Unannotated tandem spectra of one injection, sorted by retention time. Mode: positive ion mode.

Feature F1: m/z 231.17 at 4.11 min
86.02 100
185.08 68
213.00 33
71.87 23
131.99 17
118.17 13
189.10 7
214.07 6
189.81 5
231.07 5

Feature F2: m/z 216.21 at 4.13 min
174.93 100
199.06 49
198.08 49
171.10 27
169.83 22
173.94 21
180.86 20
158.96 19
216.12 17
193.05 15

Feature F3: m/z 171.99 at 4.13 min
88.93 100
125.84 69
172.05 15
71.87 11
89.93 8
155.06 6
153.96 6
115.98 5
129.90 4
130.94 3

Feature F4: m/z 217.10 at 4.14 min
217.08 100
176.85 85
200.92 41
171.76 20
182.87 12
199.96 12
199.43 9
176.14 6
155.21 5
157.89 4

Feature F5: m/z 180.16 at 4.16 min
162.00 100
163.10 59
180.06 39
138.90 36
151.19 29
138.16 23
107.91 17
159.76 16
133.98 15
152.04 14

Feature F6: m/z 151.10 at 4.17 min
88.91 100
133.07 71
130.11 45
109.85 38
150.99 17
139.00 16
107.03 8
111.11 7
134.18 5
124.23 5

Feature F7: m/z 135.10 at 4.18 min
116.96 100
106.93 60
88.89 39
135.09 20
73.00 19
58.94 17
125.02 11
62.89 9
92.98 8
99.06 8

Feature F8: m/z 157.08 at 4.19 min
115.83 100
138.91 87
156.99 85
136.24 17
110.87 16
139.96 12
94.93 11
129.09 10
124.91 7
97.06 7

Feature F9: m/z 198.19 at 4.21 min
157.93 100
181.07 35
163.00 13
83.98 11
83.00 8
110.96 8
182.19 6
108.08 6
96.06 5
94.87 5

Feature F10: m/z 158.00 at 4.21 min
116.84 100
158.08 34
106.92 28
102.05 11
140.00 5
137.41 3
141.02 2
116.08 2

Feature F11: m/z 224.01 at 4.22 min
178.08 100
183.01 73
176.98 72
165.04 51
206.00 27
207.02 25
205.09 14
224.21 10
203.16 8
120.87 8

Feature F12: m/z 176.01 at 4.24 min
158.00 100
145.94 34
134.87 30
158.90 26
154.80 26
155.50 19
129.97 15
147.96 14
131.19 13
167.37 10

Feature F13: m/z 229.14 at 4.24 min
210.99 100
146.99 23
128.99 21
187.97 19
186.86 10
115.91 10
150.90 6
140.93 5
197.04 4
229.19 4

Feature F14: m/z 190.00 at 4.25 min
148.91 100
172.91 93
172.03 29
144.91 24
190.18 15
132.89 11
166.81 11
84.08 10
162.11 9
64.03 8

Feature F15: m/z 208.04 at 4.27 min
166.95 100
190.05 42
184.94 39
207.97 29
191.04 21
148.97 12
165.36 10
166.04 9
85.05 8
163.17 8

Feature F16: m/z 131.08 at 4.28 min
113.94 100
89.90 99
84.92 77
112.97 66
131.01 45
86.92 32
110.35 17
100.98 14
119.33 13
85.95 12

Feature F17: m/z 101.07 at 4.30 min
59.93 100
82.91 41
58.91 26
73.95 20
72.87 16
71.96 10
101.16 9
83.95 8
57.79 8
54.91 5

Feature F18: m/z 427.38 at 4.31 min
269.00 100
287.11 48
128.94 45
409.14 11
301.13 8
427.48 6
410.09 5
385.84 4
336.92 4
391.24 4

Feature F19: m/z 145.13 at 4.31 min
126.88 100
99.98 99
84.92 31
103.88 29
123.84 23
145.10 20
73.01 19
98.90 17
100.96 16
127.89 15

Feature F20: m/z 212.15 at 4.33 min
195.13 100
170.83 49
212.23 42
194.01 26
175.98 14
169.99 13
169.07 9
166.21 7
167.76 5
149.26 5

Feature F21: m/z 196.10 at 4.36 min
154.79 100
160.95 58
178.11 35
179.08 31
196.21 23
138.12 19
149.88 14
153.89 10
150.94 9
175.09 6

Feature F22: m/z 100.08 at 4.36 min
58.84 100
99.95 98
82.93 69
71.83 30
58.06 29
72.94 11
81.97 6
69.00 6
87.36 4
71.16 4

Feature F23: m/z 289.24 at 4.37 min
247.78 100
271.12 67
242.87 47
269.03 34
195.03 34
271.98 24
261.08 22
233.99 21
174.98 18
289.09 16

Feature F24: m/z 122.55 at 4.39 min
103.98 100
101.60 42
87.87 38
80.87 23
95.08 16
110.30 13
82.03 9
105.22 5
63.92 2

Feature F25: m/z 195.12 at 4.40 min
153.85 100
133.01 38
88.91 34
177.01 23
195.15 10
137.97 10
107.04 5
178.00 5
151.09 5
136.02 4

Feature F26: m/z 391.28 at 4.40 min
149.86 100
281.11 47
148.98 43
279.89 28
151.11 22
356.92 16
168.95 16
376.39 15
168.06 15
245.23 14

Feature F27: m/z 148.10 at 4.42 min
129.95 100
127.05 28
105.13 15
104.04 13
148.28 12
121.10 12
147.72 10
131.10 9
120.01 9
106.01 9

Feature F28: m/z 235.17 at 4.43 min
179.08 100
193.88 73
192.88 16
211.80 10
216.99 9
235.06 8
189.02 6
101.07 4
223.04 4
214.59 4

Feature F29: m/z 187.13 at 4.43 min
145.89 100
114.87 39
124.81 33
169.08 33
142.94 30
87.87 19
169.99 18
96.89 18
155.11 10
187.00 7

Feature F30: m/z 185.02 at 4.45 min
144.01 100
166.99 53
141.01 30
143.03 11
149.11 9
157.13 8
168.17 8
161.79 5
125.00 5
138.92 5

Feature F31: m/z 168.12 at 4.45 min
149.92 100
151.03 95
126.87 45
125.84 36
112.05 13
167.89 12
111.07 11
141.05 8
139.93 6
128.00 5

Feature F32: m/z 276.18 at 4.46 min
234.85 100
257.94 32
259.06 25
252.78 22
217.00 18
235.68 15
214.16 10
268.24 9
247.06 8
240.80 8

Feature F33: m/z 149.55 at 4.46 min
105.81 100
130.90 92
131.94 63
87.01 61
121.07 40
128.56 33
103.87 27
122.15 21
104.97 14
122.98 12

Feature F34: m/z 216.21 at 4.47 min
174.87 100
199.08 58
170.01 42
171.01 33
197.71 26
198.27 20
188.94 12
216.00 9
106.83 9
192.95 8

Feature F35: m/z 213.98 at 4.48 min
157.90 100
172.96 58
196.03 52
195.12 40
197.07 25
87.96 19
186.21 14
163.16 13
214.09 13
184.97 12

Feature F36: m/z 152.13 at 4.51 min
134.88 100
133.94 34
152.07 29
107.86 23
130.97 19
111.08 18
125.11 13
112.01 12
124.14 7
109.96 6

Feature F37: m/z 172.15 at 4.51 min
125.90 100
89.92 16
88.97 16
154.06 15
172.17 13
155.05 13
115.99 9
130.02 6
130.88 6
144.01 6

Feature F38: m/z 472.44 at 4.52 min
426.93 100
453.87 55
401.30 52
184.23 52
346.97 46
454.90 42
427.47 38
418.90 23
431.12 16
425.97 12

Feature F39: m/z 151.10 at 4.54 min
88.89 100
132.92 77
130.00 70
109.96 47
138.75 16
130.51 15
107.06 11
123.18 7
151.08 7
129.37 6

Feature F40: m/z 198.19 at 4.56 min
157.98 100
180.96 31
110.87 10
83.05 10
97.90 9
84.07 8
163.04 8
97.07 8
108.08 6
122.08 6

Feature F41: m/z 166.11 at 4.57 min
149.02 100
166.14 35
147.96 21
123.97 14
125.02 10
120.05 7
122.04 5
116.10 3
138.09 3
131.12 3

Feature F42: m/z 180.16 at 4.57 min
162.17 100
163.14 78
179.95 78
138.07 54
178.07 21
153.24 18
97.81 12
152.26 11
123.42 10
124.12 8

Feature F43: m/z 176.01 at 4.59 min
157.87 100
159.04 20
154.89 18
145.99 18
129.84 14
167.13 13
144.08 10
134.85 8
89.04 5
116.07 5

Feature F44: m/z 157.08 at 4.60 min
115.97 100
138.94 90
157.01 67
139.94 22
111.12 16
114.06 15
113.05 15
136.14 11
74.89 10
97.13 8

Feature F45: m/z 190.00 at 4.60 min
148.97 100
173.06 47
171.99 17
190.06 14
155.05 13
162.88 8
97.03 8
160.02 8
147.68 8
145.93 7

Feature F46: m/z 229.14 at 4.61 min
211.06 100
146.96 32
115.99 27
128.92 24
188.03 20
193.17 11
229.22 10
150.99 4
186.18 4
94.99 4

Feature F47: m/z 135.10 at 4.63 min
116.99 100
106.86 56
88.94 39
72.82 21
58.89 13
62.93 11
114.38 10
91.04 9
100.88 9
116.28 3

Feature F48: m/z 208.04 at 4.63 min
166.82 100
189.89 80
163.26 36
184.90 31
208.17 29
148.97 20
191.08 17
151.12 15
150.32 14
161.95 12

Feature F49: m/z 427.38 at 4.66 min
268.93 100
287.03 46
128.97 42
389.16 8
247.14 8
380.94 7
148.96 4
278.75 4
355.15 3
163.07 3

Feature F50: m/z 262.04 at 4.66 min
221.08 100
245.08 32
243.89 26
219.94 19
217.13 17
262.22 16
215.96 10
203.23 9
186.20 9
128.07 8

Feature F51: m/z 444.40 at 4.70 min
427.16 100
425.06 34
398.06 29
426.62 24
426.10 15
408.18 13
343.45 7
286.53 6
402.43 6
434.81 4

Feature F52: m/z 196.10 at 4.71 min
154.82 100
160.89 79
179.10 58
178.11 51
196.07 45
149.88 36
175.03 17
138.17 15
154.01 14
181.00 12

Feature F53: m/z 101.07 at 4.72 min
59.88 100
82.90 35
58.88 31
73.87 12
83.89 7
73.00 7
58.11 3
86.12 2
91.43 2

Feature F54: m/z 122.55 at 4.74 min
101.84 100
103.99 44
94.95 22
88.01 17
93.85 13
80.95 11
79.70 6
89.01 6
78.88 4
110.28 3

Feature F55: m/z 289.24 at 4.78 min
270.96 100
247.78 65
243.02 39
194.85 22
274.45 20
225.08 15
253.20 14
145.07 13
242.35 12
230.92 8

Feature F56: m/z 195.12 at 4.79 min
153.83 100
176.89 20
88.94 18
195.09 16
137.97 15
132.91 13
151.10 8
178.12 6
174.11 5
149.09 5

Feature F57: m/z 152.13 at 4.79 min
135.93 100
134.94 59
124.97 42
112.07 17
126.07 12
110.92 8
110.07 7
97.08 5
108.81 5
106.94 4

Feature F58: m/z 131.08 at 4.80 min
113.93 100
89.90 93
84.95 75
112.96 68
86.97 31
131.00 27
100.93 17
109.93 14
85.94 14
87.82 6

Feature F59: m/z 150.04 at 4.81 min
129.42 100
131.87 41
138.27 34
149.92 12
105.92 9
133.08 7
123.03 5
87.97 3
122.05 2

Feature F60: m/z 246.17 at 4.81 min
229.04 100
204.91 42
246.29 17
227.94 9
200.04 9
200.99 6
187.12 5
226.10 3
204.31 2
192.65 2

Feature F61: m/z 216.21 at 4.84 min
174.88 100
170.95 54
199.12 50
198.04 35
169.98 25
216.09 23
158.13 12
187.80 11
204.32 8
155.32 7

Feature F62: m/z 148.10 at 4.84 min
129.92 100
135.97 91
130.93 59
102.10 57
148.12 55
105.08 39
86.06 35
127.51 24
118.98 23
121.07 20

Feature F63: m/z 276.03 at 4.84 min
234.92 100
258.01 21
266.90 20
259.24 15
229.84 12
163.23 6
84.90 5
241.37 5
116.15 5
150.08 5

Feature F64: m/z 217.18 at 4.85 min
173.12 100
198.92 98
175.70 60
170.88 53
217.18 52
155.08 46
127.12 44
199.97 37
172.19 32
174.89 31

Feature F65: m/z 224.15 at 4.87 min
177.98 100
182.87 86
164.88 42
207.14 27
176.89 21
196.06 10
177.45 9
207.89 9
90.01 8
179.07 7

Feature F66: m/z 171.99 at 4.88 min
88.91 100
125.83 54
71.94 14
89.95 10
172.12 10
154.98 9
154.00 7
115.90 5
143.97 4
130.01 4

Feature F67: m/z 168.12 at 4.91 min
149.91 100
151.01 93
125.94 30
127.01 29
111.99 14
168.05 8
141.13 6
122.16 5
147.53 5
111.10 4

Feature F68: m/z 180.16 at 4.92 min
162.04 100
179.99 71
162.89 62
152.01 50
87.90 47
165.23 45
138.19 43
89.89 37
134.22 24
139.01 23

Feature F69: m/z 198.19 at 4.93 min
157.89 100
181.03 35
83.95 10
97.02 10
163.10 9
110.95 8
156.96 8
98.09 8
114.08 7
108.11 7

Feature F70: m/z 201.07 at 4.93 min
182.97 100
159.98 48
128.99 47
201.07 30
155.00 28
113.97 20
95.03 14
156.04 10
158.83 9
110.92 8

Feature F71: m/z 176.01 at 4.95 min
158.00 100
159.24 13
129.88 13
154.84 12
131.92 9
152.95 8
134.85 8
88.94 6
122.03 6
133.94 6

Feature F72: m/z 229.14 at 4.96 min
211.01 100
146.97 47
128.95 26
116.02 19
193.01 12
187.96 8
141.05 6
182.94 6
151.02 6
186.87 5

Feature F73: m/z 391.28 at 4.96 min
150.93 100
346.81 96
148.91 85
167.91 84
280.94 78
149.94 64
261.00 40
168.85 38
356.87 35
167.07 29

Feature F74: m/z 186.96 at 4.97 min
145.86 100
124.88 37
142.90 35
114.82 27
96.82 24
169.04 23
155.01 10
88.09 9
130.13 8
187.05 7

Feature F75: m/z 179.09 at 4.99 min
161.12 100
151.02 86
137.01 74
179.11 70
72.95 42
137.95 42
170.06 30
162.09 23
123.14 15
157.89 8

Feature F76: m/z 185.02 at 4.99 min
143.94 100
167.01 63
141.05 45
168.01 15
139.05 6
121.09 6
138.00 5
149.15 4
161.84 4
154.92 3

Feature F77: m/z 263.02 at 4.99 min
216.88 100
234.76 21
244.97 11
222.02 5
220.92 5
263.07 2
239.02 2

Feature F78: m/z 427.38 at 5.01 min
268.91 100
287.18 70
128.90 39
269.43 34
141.00 10
390.98 7
338.90 5
131.01 4
254.99 4
371.82 4

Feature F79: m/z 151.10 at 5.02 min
88.90 100
132.95 87
109.92 53
130.14 51
107.06 20
129.43 13
138.89 12
150.94 10
93.01 5
123.07 5

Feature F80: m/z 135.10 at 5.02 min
106.99 100
116.98 86
88.98 40
73.00 36
135.07 20
62.98 15
118.23 15
58.97 12
91.99 6
91.19 4

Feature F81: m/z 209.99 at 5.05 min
168.85 100
193.13 74
210.15 42
154.09 39
194.19 39
183.09 28
186.59 27
192.13 26
179.91 14
149.88 13

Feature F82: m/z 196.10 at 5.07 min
178.97 100
154.89 36
160.95 26
178.01 16
149.89 13
196.09 13
154.02 8
167.88 8
133.13 3
137.93 3

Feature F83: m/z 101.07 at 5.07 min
59.98 100
82.99 37
58.88 35
72.93 11
73.93 8
83.98 3

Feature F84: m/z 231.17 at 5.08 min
71.97 100
213.15 35
132.00 30
185.17 25
214.14 10
186.87 9
149.17 8
86.12 6
109.27 5
189.89 5

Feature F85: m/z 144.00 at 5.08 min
125.85 100
127.06 70
100.12 48
144.01 42
115.95 34
84.93 26
97.98 26
100.95 22
58.99 22
88.09 19

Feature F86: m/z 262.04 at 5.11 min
245.03 100
220.89 95
220.19 56
243.91 42
262.26 40
216.21 32
243.23 29
219.10 28
234.27 26
168.89 24

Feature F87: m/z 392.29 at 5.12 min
148.96 100
149.94 61
166.94 26
279.90 25
167.99 13
279.03 12
261.23 9
347.55 4
261.82 4
260.64 3

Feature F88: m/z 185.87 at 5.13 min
144.87 100
168.06 80
186.25 72
167.11 66
140.08 49
130.18 40
169.08 36
149.01 30
144.03 27
113.93 15

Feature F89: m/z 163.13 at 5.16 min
120.90 100
90.99 64
121.95 42
163.03 40
106.96 33
72.95 26
145.07 17
89.00 13
136.06 11
146.12 11

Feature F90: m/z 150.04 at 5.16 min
129.34 100
138.17 46
131.95 28
105.91 11
132.91 6
149.97 3

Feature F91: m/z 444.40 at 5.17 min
427.45 100
263.15 22
401.98 20
308.65 18
403.08 17
218.96 13
426.91 11
326.78 8
397.89 7
399.08 5

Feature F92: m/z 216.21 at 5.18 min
174.85 100
199.05 83
171.10 39
194.90 28
170.01 24
198.27 14
216.16 12
197.75 9
180.98 9
174.17 9

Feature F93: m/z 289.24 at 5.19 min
242.98 100
247.98 95
271.05 66
195.09 60
217.06 32
197.90 25
145.16 18
243.92 13
171.17 12
229.09 10

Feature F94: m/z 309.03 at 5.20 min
262.88 100
267.82 91
290.93 61
159.27 28
264.66 16
285.87 12
290.10 11
292.07 11
253.03 10
270.67 9

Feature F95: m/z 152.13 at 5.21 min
134.95 100
133.97 31
151.96 25
107.88 19
131.45 16
111.01 13
124.03 12
96.11 11
107.05 9
111.96 9

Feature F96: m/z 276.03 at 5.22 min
234.89 100
257.94 40
276.25 26
229.92 25
217.01 25
261.97 23
245.41 19
259.14 18
197.26 17
176.06 16

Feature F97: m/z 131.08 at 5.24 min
89.96 100
113.90 85
84.93 81
112.96 64
131.01 39
86.99 19
109.84 18
85.94 16
101.06 15
110.50 9

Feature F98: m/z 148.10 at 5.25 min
129.91 100
147.87 26
126.98 26
90.13 23
130.91 21
85.81 17
101.98 15
135.79 15
104.96 13
103.81 10

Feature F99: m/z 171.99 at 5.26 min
88.89 100
125.89 49
71.88 17
172.19 10
155.02 9
89.92 8
153.90 5
116.01 4
130.94 4
144.19 3

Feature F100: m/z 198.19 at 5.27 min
157.94 100
181.04 32
84.05 13
98.04 12
83.00 9
163.11 8
110.96 8
108.09 7
111.96 6
182.12 6

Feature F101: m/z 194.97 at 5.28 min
153.85 100
134.95 30
177.07 22
89.03 14
137.98 13
133.01 12
194.91 11
166.04 9
57.85 8
150.92 4

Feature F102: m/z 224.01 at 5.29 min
182.95 100
177.98 98
176.88 79
165.06 63
207.00 34
206.09 16
205.15 10
208.06 9
120.93 8
92.85 8

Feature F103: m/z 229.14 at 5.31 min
211.03 100
147.12 27
187.96 21
128.98 21
193.11 14
187.06 9
183.07 8
116.03 7
229.11 6
111.09 5

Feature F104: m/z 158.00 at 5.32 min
116.82 100
158.05 40
106.86 32
102.00 13
139.95 6
137.47 4
141.00 2
113.87 2

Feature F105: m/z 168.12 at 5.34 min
150.96 100
149.91 69
126.87 32
125.98 25
112.05 12
168.07 12
155.88 5
111.02 4
156.47 4
121.92 3

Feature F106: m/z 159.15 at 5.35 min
140.98 100
96.86 94
159.08 51
116.91 49
113.94 49
117.99 44
115.87 21
114.95 16
106.97 16
141.82 14

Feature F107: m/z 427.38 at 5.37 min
269.01 100
287.11 66
128.88 65
141.03 13
381.13 11
355.24 10
390.97 10
419.15 9
149.18 8
301.28 7

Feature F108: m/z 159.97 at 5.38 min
141.83 100
143.00 45
113.98 15
118.91 13
117.15 12
102.12 12
139.36 11
74.01 10
74.79 9
148.07 9

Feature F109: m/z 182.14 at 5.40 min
164.98 100
140.98 82
164.10 14
161.14 14
139.96 12
159.06 6
139.21 6
147.04 6
135.92 5
154.98 5

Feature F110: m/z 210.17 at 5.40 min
193.15 100
168.88 83
192.04 35
210.31 35
193.99 34
164.96 18
154.02 16
183.14 15
166.04 13
130.07 9

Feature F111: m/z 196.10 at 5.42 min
154.91 100
179.05 67
160.97 67
178.02 43
149.89 21
154.06 21
151.15 18
196.02 17
133.10 10
137.93 8

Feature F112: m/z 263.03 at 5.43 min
216.91 100
244.98 19
234.59 11
220.98 4
222.03 3

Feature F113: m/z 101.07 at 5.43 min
59.95 100
82.95 77
58.96 34
73.05 18
73.88 17
100.98 5
83.93 4
55.05 4
57.99 4
86.15 3

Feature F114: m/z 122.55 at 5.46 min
101.80 100
110.96 30
103.81 28
88.00 21
93.85 20
106.98 17
94.89 14
104.82 14
52.98 12
113.16 10

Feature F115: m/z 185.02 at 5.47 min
143.89 100
166.98 66
141.03 45
168.11 21
140.04 10
149.02 7
139.02 5
142.32 4
143.06 4
123.00 4

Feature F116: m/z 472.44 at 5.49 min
436.98 100
453.91 92
434.88 59
427.35 56
322.18 54
345.32 44
235.22 44
325.01 40
426.78 37
244.16 35

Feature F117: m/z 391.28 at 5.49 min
148.78 100
150.96 62
150.06 55
279.84 37
261.80 31
256.98 24
166.90 22
169.32 21
262.52 20
354.83 19

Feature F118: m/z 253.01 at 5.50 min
197.03 100
211.86 39
217.01 36
235.31 36
236.25 17
207.15 15
193.31 12
147.07 11
196.01 8
252.90 6

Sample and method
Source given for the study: sea water
Acquired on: TSQ Vantage (Thermo Scientific)
Setting: coastal bay, surface water
Method: reverse phase LC, TSQ Vantage SRM, ESI
Material: surface seawater
Title: MetaboLights MTBLS293 - GNPS Metabolites from surface seawater collected in Narragansett Bay
